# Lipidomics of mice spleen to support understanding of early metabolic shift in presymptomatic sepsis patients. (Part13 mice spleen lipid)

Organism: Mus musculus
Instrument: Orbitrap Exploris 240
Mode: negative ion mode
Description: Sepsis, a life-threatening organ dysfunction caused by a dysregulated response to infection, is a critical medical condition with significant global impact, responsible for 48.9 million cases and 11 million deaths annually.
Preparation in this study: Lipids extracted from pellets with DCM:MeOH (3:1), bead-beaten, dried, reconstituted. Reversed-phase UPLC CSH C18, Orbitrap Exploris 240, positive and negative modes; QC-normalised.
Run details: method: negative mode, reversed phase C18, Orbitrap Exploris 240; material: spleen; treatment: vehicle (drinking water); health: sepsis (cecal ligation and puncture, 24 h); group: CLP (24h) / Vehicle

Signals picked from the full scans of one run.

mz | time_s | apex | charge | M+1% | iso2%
729.995 | 153 | 1.7e5 | 1 | 57 | 75
607.059 | 156 | 7.2e5 | 1 | 49 | 32
615.955 | 156 | 3.6e5 | 1 | 42 | 77
625.984 | 156 | 3.3e5 | 1 | 41 | 58
468.150 | 158 | 2.0e5 | 1 | 25 | 66
504.128 | 158 | 2.1e5 | 1 | 25 | 82
680.057 | 159 | 1.8e5 | 1 | 50 | 41
672.100 | 160 | 3.1e5 | 1 | 66 | 28
671.099 | 161 | 4.0e5 | - | - | -
465.304 | 162 | 6.6e5 | 1 | 30 | -
205.840 | 165 | 4.0e5 | - | - | -
547.092 | 166 | 1.6e5 | - | - | -
651.103 | 168 | 8.5e5 | 1 | 54 | 35
670.028 | 168 | 7.8e5 | 1 | 53 | 60
219.845 | 168 | 7.1e5 | - | - | -
221.842 | 168 | 4.9e5 | - | - | -
680.057 | 168 | 4.5e5 | 1 | 50 | 31
419.180 | 168 | 4.3e5 | 1 | 28 | -
341.049 | 168 | 2.8e5 | - | - | -
210.950 | 169 | 7.0e5 | - | - | -
256.955 | 169 | 5.9e5 | - | - | -
257.819 | 169 | 1.9e5 | - | - | -
215.868 | 170 | 3.0e5 | - | - | -
221.025 | 170 | 2.6e5 | - | - | -
493.242 | 170 | 2.6e5 | 1 | 34 | -
299.002 | 170 | 2.3e5 | - | - | -
217.866 | 170 | 2.1e5 | - | - | -
255.822 | 170 | 1.8e5 | - | - | -
229.874 | 171 | 1.6e5 | - | - | -
771.992 | 173 | 1.0e6 | 1 | 51 | 61
740.012 | 173 | 6.9e5 | - | - | -
743.051 | 173 | 2.9e5 | - | - | -
767.051 | 173 | 2.9e5 | - | - | -
769.995 | 174 | 7.8e5 | 1 | 62 | -
757.025 | 174 | 6.8e5 | 1 | 54 | 62
804.058 | 174 | 5.7e5 | 1 | 54 | -
758.074 | 174 | 3.0e5 | - | - | -
502.859 | 174 | 2.3e5 | - | - | -
649.126 | 174 | 1.5e6 | 1 | 36 | -
203.087 | 174 | 1.4e6 | - | - | -
1313.198 | 174 | 1.3e6 | 1 | 62 | 31
793.110 | 174 | 5.1e5 | 1 | 49 | 53
672.149 | 174 | 3.6e5 | 1 | 43 | -
1307.205 | 174 | 2.1e5 | - | - | -
798.026 | 174 | 2.0e5 | - | - | -
241.056 | 175 | 1.4e6 | - | - | -
635.150 | 175 | 1.0e6 | 1 | 60 | -
1278.222 | 175 | 6.5e5 | 1 | 45 | -
203.074 | 175 | 5.5e5 | - | - | -
709.078 | 175 | 4.8e5 | 1 | 49 | 63
769.128 | 175 | 4.3e5 | - | - | -
689.137 | 175 | 3.7e5 | - | - | -
700.124 | 175 | 3.3e5 | 1 | 72 | -
227.492 | 175 | 3.2e5 | - | - | -
201.071 | 175 | 3.2e5 | - | - | -
285.065 | 175 | 3.1e5 | - | - | -
507.121 | 175 | 3.0e5 | - | - | -
767.154 | 175 | 2.7e5 | - | - | -
775.987 | 175 | 2.5e5 | - | - | -
752.081 | 175 | 2.2e5 | - | - | -
298.047 | 176 | 1.5e6 | - | - | -
299.044 | 176 | 1.1e6 | - | - | -
433.103 | 176 | 6.7e5 | - | - | -
775.104 | 176 | 6.3e5 | 1 | 75 | 54
680.159 | 176 | 5.6e5 | - | - | -
317.072 | 176 | 5.1e5 | - | - | -
699.050 | 176 | 4.0e5 | - | - | -
739.082 | 176 | 3.8e5 | 1 | 45 | -
570.846 | 176 | 3.6e5 | - | - | -
315.057 | 176 | 3.0e5 | - | - | -
690.139 | 176 | 3.0e5 | - | - | -
733.024 | 176 | 2.9e5 | - | - | -
741.013 | 176 | 2.4e5 | - | - | -
255.770 | 176 | 2.1e5 | - | - | -
716.157 | 176 | 1.6e5 | - | - | -
225.025 | 176 | 9.6e5 | - | - | -
359.083 | 176 | 3.6e5 | - | - | -
697.127 | 176 | 3.6e5 | 1 | 56 | -
434.871 | 176 | 3.1e5 | - | - | -
1270.231 | 176 | 3.0e5 | 1 | 106 | -
806.057 | 176 | 3.0e5 | - | - | -
634.154 | 176 | 2.7e5 | - | - | -
771.128 | 176 | 2.6e5 | - | - | -
692.076 | 176 | 2.0e5 | - | - | -
224.027 | 177 | 8.7e5 | - | - | -
699.124 | 177 | 4.8e5 | - | - | -
774.989 | 177 | 4.5e5 | - | - | -
738.081 | 177 | 4.2e5 | - | - | -
822.063 | 177 | 3.3e5 | 1 | 63 | -
581.140 | 177 | 2.6e5 | - | - | -
691.136 | 177 | 2.2e5 | - | - | -
812.033 | 177 | 2.2e5 | - | - | -
778.026 | 177 | 1.8e5 | - | - | -
794.030 | 178 | 7.2e5 | 1 | 69 | 80
655.068 | 178 | 3.5e5 | - | - | -
742.052 | 178 | 4.6e5 | - | - | -
732.023 | 178 | 3.8e5 | - | - | -
741.135 | 178 | 3.5e5 | - | - | -
320.886 | 178 | 2.0e5 | - | - | -
748.043 | 179 | 1.5e6 | 1 | 41 | 19
745.115 | 179 | 7.6e5 | 1 | 69 | 61
767.052 | 179 | 2.1e5 | - | - | -
991.419 | 180 | 3.5e5 | 1 | 82 | 52
935.356 | 180 | 2.5e5 | 1 | 77 | 69
729.995 | 180 | 2.4e5 | 1 | 60 | 61
656.068 | 180 | 2.1e5 | 1 | 63 | -
518.143 | 181 | 8.3e5 | 1 | 26 | 96
473.270 | 181 | 7.3e5 | 1 | 22 | -
502.223 | 181 | 5.3e5 | 1 | 38 | -
631.078 | 181 | 3.4e5 | 1 | 55 | 65
954.281 | 181 | 3.2e5 | 1 | 63 | 84
445.275 | 181 | 2.7e5 | 1 | 29 | -
522.136 | 181 | 2.2e5 | - | - | -
709.095 | 181 | 2.0e5 | 1 | 60 | -
492.194 | 182 | 1.2e6 | 1 | 25 | 26
505.051 | 182 | 5.4e5 | 1 | 38 | 27
486.159 | 182 | 2.7e5 | 1 | 29 | -
791.123 | 182 | 2.6e5 | 1 | 74 | -
505.172 | 182 | 2.5e5 | - | - | -
480.170 | 182 | 2.2e5 | - | - | -
964.310 | 182 | 2.0e5 | 1 | 64 | 55
374.132 | 182 | 2.7e5 | 1 | 24 | 34
299.026 | 182 | 2.5e5 | - | - | -
642.107 | 183 | 4.8e5 | - | - | -
384.161 | 183 | 3.4e5 | 1 | 25 | -
355.158 | 183 | 3.2e5 | 1 | 38 | -
420.068 | 183 | 2.9e5 | 1 | 20 | -
426.103 | 183 | 2.7e5 | - | - | -
476.085 | 183 | 2.0e5 | 1 | 18 | 65
644.106 | 183 | 1.8e5 | - | - | -
416.074 | 184 | 9.5e5 | 1 | 18 | 98
467.189 | 184 | 1.8e5 | - | - | -
734.018 | 186 | 1.3e6 | 1 | 56 | -
737.016 | 186 | 7.4e5 | 1 | 76 | -
210.950 | 186 | 5.0e5 | - | - | -
219.845 | 186 | 4.8e5 | - | - | -
256.955 | 186 | 4.0e5 | - | - | -
221.842 | 186 | 3.1e5 | - | - | -
205.840 | 186 | 2.4e5 | - | - | -
207.837 | 186 | 2.3e5 | - | - | -
341.049 | 186 | 1.8e5 | - | - | -
299.002 | 186 | 1.8e5 | - | - | -
493.242 | 186 | 3.3e5 | 1 | 29 | -
221.025 | 186 | 2.6e5 | - | - | -
215.868 | 186 | 2.0e5 | - | - | -
522.136 | 187 | 6.3e5 | - | - | -
486.159 | 187 | 3.3e5 | - | - | -
505.172 | 187 | 2.0e5 | - | - | -
746.118 | 188 | 1.2e6 | 1 | 68 | 35
655.068 | 188 | 1.0e6 | 1 | 57 | 42
225.025 | 188 | 2.2e5 | - | - | -
861.457 | 188 | 1.9e5 | - | - | -
447.063 | 188 | 1.6e5 | 1 | 37 | -
421.226 | 189 | 1.5e6 | 1 | 21 | -
304.914 | 189 | 1.4e6 | 1 | 6 | -
297.153 | 189 | 9.2e5 | 1 | 17 | -
791.582 | 189 | 8.7e5 | 1 | 40 | 16
277.184 | 189 | 5.9e5 | 1 | 14 | -
717.105 | 189 | 5.3e5 | 1 | 57 | 45
632.181 | 189 | 4.9e5 | 1 | 27 | -
570.211 | 189 | 4.0e5 | 1 | 29 | -
445.275 | 189 | 3.8e5 | 1 | 20 | -
772.453 | 189 | 3.3e5 | 1 | 45 | -
235.926 | 189 | 3.2e5 | - | - | -
781.556 | 189 | 2.8e5 | 1 | 51 | -
739.566 | 189 | 2.5e5 | 1 | 66 | -
248.900 | 189 | 2.2e5 | - | - | -
768.155 | 189 | 2.2e5 | 1 | 39 | -
843.488 | 189 | 2.1e5 | - | - | -
353.200 | 189 | 2.1e5 | - | - | -
508.876 | 189 | 1.8e5 | - | - | -
603.228 | 189 | 1.7e5 | - | - | -
822.116 | 189 | 1.6e5 | 1 | 60 | -
339.199 | 190 | 1.2e6 | 1 | 21 | 5
808.572 | 190 | 9.9e5 | 1 | 45 | 18
502.223 | 190 | 7.6e5 | 1 | 34 | -
265.148 | 190 | 6.5e5 | 1 | 12 | -
731.065 | 190 | 5.7e5 | 1 | 68 | 47
403.306 | 190 | 4.8e5 | 1 | 26 | -
291.200 | 190 | 4.2e5 | 1 | 18 | -
440.888 | 190 | 4.2e5 | - | - | -
288.936 | 190 | 4.0e5 | - | - | -
293.179 | 190 | 3.7e5 | - | - | -
309.174 | 190 | 3.4e5 | - | - | -
281.249 | 190 | 3.3e5 | 1 | 19 | -
372.901 | 190 | 3.1e5 | - | - | -
249.978 | 190 | 3.1e5 | - | - | -
457.297 | 190 | 3.1e5 | 1 | 23 | -
523.252 | 190 | 3.1e5 | 1 | 27 | -
305.215 | 190 | 3.0e5 | - | - | -
1470.181 | 190 | 2.4e5 | 1 | 92 | -
541.257 | 190 | 2.3e5 | 1 | 30 | -
807.576 | 190 | 2.0e5 | - | - | -
1081.903 | 190 | 1.9e5 | 1 | 64 | -
790.587 | 190 | 1.8e5 | - | - | -
457.226 | 190 | 6.7e5 | 1 | 32 | -
700.168 | 190 | 4.1e5 | 1 | 32 | -
381.173 | 190 | 1.7e5 | - | - | -
821.115 | 190 | 1.7e5 | - | - | -
371.066 | 191 | 4.4e5 | 1 | 33 | 18
492.194 | 191 | 7.4e5 | 1 | 27 | 30
474.273 | 191 | 6.3e5 | - | - | -
299.026 | 191 | 5.0e5 | 1 | 22 | 16
597.079 | 191 | 4.4e5 | 1 | 61 | 44
859.459 | 191 | 2.7e5 | 1 | 56 | -
519.104 | 191 | 2.0e5 | - | - | -
669.120 | 191 | 1.7e5 | - | - | -
486.159 | 192 | 3.6e5 | - | - | -
785.092 | 192 | 2.5e5 | - | - | -
505.172 | 192 | 2.4e5 | - | - | -
631.077 | 192 | 2.2e5 | - | - | -
480.170 | 192 | 2.1e5 | - | - | -
522.136 | 193 | 8.4e5 | 1 | 22 | -
493.242 | 193 | 3.3e5 | - | - | -
757.076 | 193 | 2.6e5 | - | - | -
215.868 | 193 | 2.2e5 | - | - | -
543.145 | 193 | 1.9e5 | - | - | -
686.059 | 193 | 4.5e5 | - | - | -
755.076 | 193 | 1.9e5 | - | - | -
665.136 | 194 | 1.5e6 | 1 | 56 | 33
674.128 | 194 | 1.4e6 | 1 | 55 | 45
684.060 | 194 | 8.3e5 | - | - | -
676.027 | 194 | 6.3e5 | - | - | -
463.095 | 194 | 6.1e5 | 1 | 40 | -
670.115 | 194 | 2.6e5 | - | - | -
699.107 | 194 | 2.6e5 | - | - | -
678.028 | 194 | 1.6e5 | - | - | -
567.088 | 195 | 1.0e6 | 1 | 42 | 35
1224.272 | 195 | 6.1e5 | 1 | 99 | 68
1223.271 | 195 | 4.6e5 | - | - | -
593.122 | 195 | 3.5e5 | - | - | -
589.070 | 195 | 2.3e5 | - | - | -
735.996 | 195 | 1.4e6 | - | - | -
737.992 | 195 | 1.4e6 | 1 | 54 | 44
203.087 | 195 | 1.1e6 | - | - | -
1202.186 | 195 | 5.4e5 | - | - | -
203.074 | 195 | 4.3e5 | - | - | -
1201.188 | 195 | 4.3e5 | - | - | -
697.048 | 195 | 2.5e5 | - | - | -
618.057 | 195 | 2.3e5 | - | - | -
201.071 | 195 | 2.0e5 | - | - | -
513.072 | 195 | 1.8e5 | - | - | -
1124.187 | 196 | 1.4e6 | 1 | 96 | 86
668.032 | 196 | 9.8e5 | 1 | 43 | -
607.137 | 196 | 9.3e5 | 1 | 50 | 40
598.130 | 196 | 8.6e5 | 1 | 54 | 36
693.034 | 196 | 8.1e5 | 1 | 53 | 44
683.007 | 196 | 7.4e5 | 1 | 51 | 63
720.010 | 196 | 5.7e5 | 1 | 53 | 88
730.039 | 196 | 5.3e5 | 1 | 44 | 31
658.004 | 196 | 5.1e5 | 1 | 52 | -
491.090 | 196 | 5.0e5 | 1 | 40 | -
625.031 | 196 | 4.3e5 | 1 | 47 | 68
623.108 | 196 | 4.2e5 | 1 | 59 | 102
678.061 | 196 | 4.0e5 | 1 | 50 | -
1200.192 | 196 | 3.4e5 | - | - | -
462.116 | 196 | 2.5e5 | - | - | -
652.067 | 196 | 2.0e5 | - | - | -
227.492 | 196 | 1.9e5 | - | - | -
848.058 | 197 | 2.9e5 | 1 | 79 | 88
701.084 | 197 | 2.4e5 | - | - | -
695.110 | 197 | 2.3e5 | - | - | -
606.140 | 197 | 2.2e5 | - | - | -
694.110 | 197 | 2.1e5 | - | - | -
649.130 | 197 | 1.1e6 | 1 | 58 | -
595.101 | 197 | 3.1e5 | - | - | -
829.133 | 197 | 2.3e5 | - | - | -
749.044 | 197 | 2.3e5 | - | - | -
740.014 | 197 | 1.8e5 | - | - | -
697.973 | 197 | 1.7e5 | - | - | -
739.015 | 198 | 2.2e5 | - | - | -
736.016 | 199 | 6.2e5 | 1 | 50 | -
735.019 | 199 | 3.3e5 | - | - | -
745.117 | 199 | 2.9e5 | - | - | -
261.892 | 199 | 1.6e5 | - | - | -
731.066 | 200 | 7.1e5 | 1 | 75 | 62
219.845 | 200 | 6.2e5 | - | - | -
256.955 | 200 | 4.3e5 | - | - | -
221.842 | 200 | 4.3e5 | - | - | -
821.115 | 200 | 2.9e5 | 1 | 84 | 68
502.137 | 200 | 2.3e5 | 1 | 24 | 55
956.010 | 200 | 2.2e5 | 1 | 76 | 87
299.002 | 200 | 2.2e5 | - | - | -
938.087 | 200 | 1.8e5 | 1 | 80 | 53
717.105 | 201 | 1.0e6 | 1 | 58 | 47
210.950 | 201 | 4.9e5 | - | - | -
746.046 | 201 | 4.4e5 | 1 | 54 | -
641.107 | 201 | 3.5e5 | 1 | 58 | 41
935.108 | 201 | 3.0e5 | 1 | 88 | 77
215.868 | 201 | 2.7e5 | - | - | -
757.075 | 201 | 1.8e5 | 1 | 49 | 44
255.822 | 201 | 1.7e5 | - | - | -
257.819 | 201 | 1.7e5 | - | - | -
785.092 | 201 | 6.8e5 | 1 | 63 | -
671.099 | 201 | 6.7e5 | 1 | 61 | 50
795.963 | 201 | 5.7e5 | 1 | 60 | 107
805.992 | 201 | 4.3e5 | 1 | 66 | 84
788.065 | 201 | 3.9e5 | 1 | 80 | 36
799.959 | 201 | 2.5e5 | 1 | 55 | 25
707.076 | 201 | 2.2e5 | 1 | 62 | 64
691.971 | 201 | 1.8e5 | - | - | -
689.973 | 201 | 1.6e5 | 1 | 61 | -
787.062 | 202 | 4.7e5 | - | - | -
681.081 | 202 | 2.0e5 | 1 | 57 | -
207.837 | 203 | 3.9e5 | - | - | -
217.866 | 203 | 1.6e5 | - | - | -
621.111 | 205 | 1.4e6 | 1 | 42 | 30
630.007 | 205 | 7.3e5 | 1 | 54 | 79
640.035 | 205 | 6.1e5 | 1 | 41 | 59
341.049 | 205 | 2.3e5 | - | - | -
634.002 | 205 | 2.0e5 | - | - | -
650.066 | 205 | 1.6e5 | 1 | 49 | -
581.140 | 206 | 4.8e5 | 1 | 40 | -
754.076 | 206 | 2.9e5 | - | - | -
297.047 | 207 | 2.6e5 | - | - | -
771.029 | 207 | 2.2e5 | - | - | -
645.129 | 207 | 1.8e5 | - | - | -
203.087 | 207 | 9.4e5 | - | - | -
743.141 | 207 | 2.7e5 | - | - | -
814.011 | 207 | 2.6e5 | 1 | 61 | 88
700.017 | 207 | 2.3e5 | - | - | -
696.148 | 207 | 2.3e5 | - | - | -
675.097 | 207 | 2.3e5 | - | - | -
806.037 | 207 | 2.0e5 | 1 | 51 | -
770.106 | 207 | 1.8e5 | - | - | -
712.068 | 207 | 1.8e5 | - | - | -
777.082 | 207 | 1.6e5 | - | - | -
763.074 | 207 | 1.6e5 | - | - | -
593.122 | 208 | 1.0e6 | 1 | 52 | 31
759.003 | 208 | 8.9e5 | 1 | 69 | 82
589.070 | 208 | 7.4e5 | 1 | 49 | 28
1224.272 | 208 | 5.1e5 | 1 | 77 | 69
701.025 | 208 | 4.4e5 | 1 | 62 | 51
683.134 | 208 | 4.4e5 | 1 | 36 | 51
639.127 | 208 | 4.4e5 | 1 | 55 | -
203.074 | 208 | 4.2e5 | - | - | -
595.096 | 208 | 4.0e5 | - | - | -
795.088 | 208 | 3.9e5 | 1 | 50 | 42
699.106 | 208 | 3.4e5 | 1 | 64 | 64
735.008 | 208 | 3.3e5 | - | - | -
201.071 | 208 | 3.2e5 | - | - | -
1274.194 | 208 | 2.9e5 | 1 | 97 | -
717.104 | 208 | 2.8e5 | - | - | -
771.974 | 208 | 2.7e5 | 1 | 64 | 77
796.009 | 208 | 2.7e5 | 1 | 74 | 89
596.100 | 208 | 2.6e5 | - | - | -
771.110 | 208 | 2.6e5 | 1 | 78 | -
449.043 | 208 | 2.1e5 | - | - | -
824.042 | 208 | 2.0e5 | - | - | -
651.039 | 208 | 1.9e5 | - | - | -
597.098 | 208 | 1.8e5 | - | - | -
741.153 | 208 | 1.8e5 | 1 | 74 | -
958.258 | 208 | 1.6e5 | - | - | -
769.032 | 209 | 5.5e5 | 1 | 43 | -
641.104 | 209 | 3.0e5 | 1 | 46 | 62
670.116 | 209 | 2.8e5 | - | - | -
719.966 | 209 | 1.9e5 | - | - | -
825.042 | 209 | 1.9e5 | - | - | -
729.994 | 209 | 1.9e5 | - | - | -
502.138 | 210 | 1.8e5 | - | - | -
711.070 | 211 | 2.5e5 | - | - | -
741.062 | 212 | 1.1e6 | 1 | 60 | 52
759.987 | 212 | 9.7e5 | 1 | 63 | 77
707.076 | 212 | 7.8e5 | 1 | 60 | 79
785.091 | 212 | 7.7e5 | 1 | 75 | 47
795.963 | 212 | 6.3e5 | 1 | 65 | 109
770.016 | 212 | 3.4e5 | - | - | -
717.104 | 212 | 2.3e5 | - | - | -
734.095 | 212 | 1.7e5 | - | - | -
205.840 | 214 | 4.1e5 | - | - | -
695.130 | 214 | 1.8e5 | 1 | 47 | 36
217.866 | 214 | 1.7e5 | - | - | -
681.078 | 214 | 1.2e6 | 1 | 54 | 36
689.974 | 214 | 6.5e5 | 1 | 56 | 103
700.002 | 214 | 6.0e5 | 1 | 57 | 66
207.837 | 214 | 4.0e5 | - | - | -
744.047 | 214 | 3.3e5 | 1 | 55 | -
693.969 | 214 | 2.5e5 | 1 | 43 | 20
714.055 | 214 | 2.0e5 | 1 | 58 | 62
710.031 | 214 | 1.7e5 | 1 | 58 | 36
734.019 | 215 | 2.4e5 | 1 | 60 | -
621.111 | 217 | 6.9e5 | 1 | 47 | 30
630.007 | 217 | 4.2e5 | 1 | 50 | 100
640.036 | 217 | 3.6e5 | 1 | 46 | 58
255.822 | 217 | 1.7e5 | - | - | -
219.845 | 218 | 6.4e5 | - | - | -
215.868 | 218 | 2.5e5 | - | - | -
804.013 | 219 | 1.8e5 | 1 | 70 | 79
832.092 | 224 | 2.7e5 | - | - | -
579.070 | 224 | 2.5e5 | - | - | -
299.044 | 224 | 8.1e5 | - | - | -
521.081 | 224 | 6.5e5 | 1 | 46 | -
391.091 | 224 | 5.1e5 | - | - | -
868.049 | 224 | 5.1e5 | - | - | -
201.071 | 224 | 4.1e5 | - | - | -
867.128 | 224 | 3.7e5 | - | - | -
731.067 | 224 | 3.6e5 | 1 | 75 | -
227.495 | 224 | 3.1e5 | - | - | -
775.067 | 224 | 3.0e5 | - | - | -
790.176 | 224 | 2.4e5 | - | - | -
